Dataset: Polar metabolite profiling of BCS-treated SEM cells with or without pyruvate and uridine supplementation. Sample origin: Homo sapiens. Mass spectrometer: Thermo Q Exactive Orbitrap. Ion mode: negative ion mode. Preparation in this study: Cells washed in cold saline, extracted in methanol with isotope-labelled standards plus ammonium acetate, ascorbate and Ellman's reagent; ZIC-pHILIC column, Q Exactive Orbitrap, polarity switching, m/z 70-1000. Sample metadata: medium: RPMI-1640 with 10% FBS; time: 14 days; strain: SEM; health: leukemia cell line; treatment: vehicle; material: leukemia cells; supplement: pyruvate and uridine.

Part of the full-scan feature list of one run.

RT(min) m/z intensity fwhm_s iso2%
10.43 257.981 2.1e5 4 -
10.43 503.054 1.7e5 3 -
10.43 373.039 1.5e5 3 -
10.43 321.046 1.5e5 12 -
10.43 358.046 8.8e4 3 -
10.43 374.042 8.7e4 4 -
10.44 106.996 3.5e5 69 -
10.44 175.032 2.9e5 20 -
10.44 175.017 2.4e5 21 -
10.44 175.031 2.2e5 11 -
10.44 174.964 1.3e5 6 -
10.44 278.998 1.1e5 19 -
10.44 339.057 1.0e5 11 -
10.44 175.035 8.7e4 11 -
10.44 126.020 5.9e4 14 -
10.44 347.041 5.7e4 8 -
10.46 143.108 8.5e5 17 -
10.46 140.012 7.7e4 14 -
10.46 153.092 6.2e4 27 -
10.49 366.068 1.1e5 21 -
10.49 219.968 1.0e5 28 -
10.49 198.062 8.6e4 11 -
10.51 172.958 1.1e5 47 -
10.51 294.083 1.1e5 32 -
10.54 103.004 2.0e5 14 -
10.54 381.981 8.2e4 9 -
10.56 121.029 8.2e5 56 -
10.56 112.988 5.1e5 8 -
10.56 201.004 3.3e5 18 -
10.56 86.025 2.2e5 12 -
10.56 197.977 2.1e5 20 -
10.56 323.062 1.6e5 24 -
10.56 261.109 1.1e5 8 -
10.56 197.912 9.2e4 17 -
10.56 100.986 7.2e4 70 -
10.56 193.008 7.0e4 44 -
10.56 111.045 6.0e4 28 -
10.58 365.036 3.0e5 23 -
10.59 172.025 5.2e5 11 -
10.59 151.994 1.7e5 82 -
